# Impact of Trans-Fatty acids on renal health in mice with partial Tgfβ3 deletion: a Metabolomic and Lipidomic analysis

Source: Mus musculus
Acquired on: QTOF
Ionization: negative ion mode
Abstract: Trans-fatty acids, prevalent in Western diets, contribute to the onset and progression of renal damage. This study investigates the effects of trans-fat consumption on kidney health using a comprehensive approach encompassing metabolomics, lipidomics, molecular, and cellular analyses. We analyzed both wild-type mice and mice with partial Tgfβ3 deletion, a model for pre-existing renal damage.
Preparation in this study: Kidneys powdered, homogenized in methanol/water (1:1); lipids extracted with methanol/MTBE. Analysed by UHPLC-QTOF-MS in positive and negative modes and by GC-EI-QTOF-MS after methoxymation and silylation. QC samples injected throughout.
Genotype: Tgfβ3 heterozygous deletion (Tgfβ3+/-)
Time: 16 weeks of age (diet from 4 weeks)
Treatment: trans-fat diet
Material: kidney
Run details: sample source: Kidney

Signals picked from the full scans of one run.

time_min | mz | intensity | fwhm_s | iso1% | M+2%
4.70 | 492.193 | 1.3e3 | 10 | - | -
4.70 | 363.928 | 9.2e2 | 22 | - | -
4.72 | 489.278 | 1.1e3 | 12 | - | -
4.75 | 503.067 | 1.9e3 | 486 | 43 | 30
4.79 | 292.984 | 9.3e2 | 22 | - | -
4.87 | 239.905 | 1.7e3 | 298 | - | -
4.87 | 262.860 | 9.4e2 | 44 | - | -
4.90 | 620.233 | 3.0e3 | 11 | 46 | 25
4.90 | 411.206 | 2.4e3 | 10 | - | -
4.90 | 486.228 | 1.7e3 | 11 | - | -
4.90 | 448.169 | 1.5e3 | 10 | - | -
4.90 | 536.175 | 1.2e3 | 10 | - | -
4.90 | 495.166 | 1.1e3 | 8 | - | -
4.90 | 518.201 | 1.0e3 | 10 | - | -
4.90 | 463.245 | 9.6e2 | 11 | - | -
4.92 | 429.244 | 3.1e3 | 8 | 23 | -
4.92 | 391.224 | 2.4e3 | 10 | - | -
4.92 | 468.183 | 1.8e3 | 9 | 37 | -
4.92 | 383.189 | 1.8e3 | 10 | - | -
4.92 | 417.150 | 1.8e3 | 11 | 30 | 46
4.92 | 444.180 | 1.4e3 | 8 | - | -
4.92 | 462.148 | 1.3e3 | 11 | - | -
4.92 | 389.228 | 1.2e3 | 12 | - | -
4.92 | 410.176 | 1.1e3 | 9 | - | -
4.94 | 507.221 | 1.7e3 | 15 | - | -
4.94 | 489.248 | 1.2e3 | 21 | - | -
4.94 | 481.221 | 1.1e3 | 10 | - | -
4.94 | 382.181 | 1.1e3 | 12 | - | -
4.94 | 546.214 | 9.8e2 | 10 | - | -
4.94 | 395.231 | 9.7e2 | 7 | - | -
4.95 | 349.237 | 2.8e3 | 11 | - | -
4.95 | 429.188 | 1.6e3 | 17 | - | -
4.97 | 738.473 | 1.6e3 | 7 | 47 | -
4.97 | 544.108 | 8.9e2 | 18 | - | -
4.99 | 447.271 | 2.8e3 | 9 | - | -
4.99 | 570.209 | 2.0e3 | 11 | 42 | -
5.00 | 500.227 | 1.2e3 | 10 | - | -
5.00 | 580.227 | 1.1e3 | 10 | - | -
5.00 | 561.301 | 9.4e2 | 10 | - | -
5.02 | 482.166 | 2.1e3 | 11 | 38 | 72
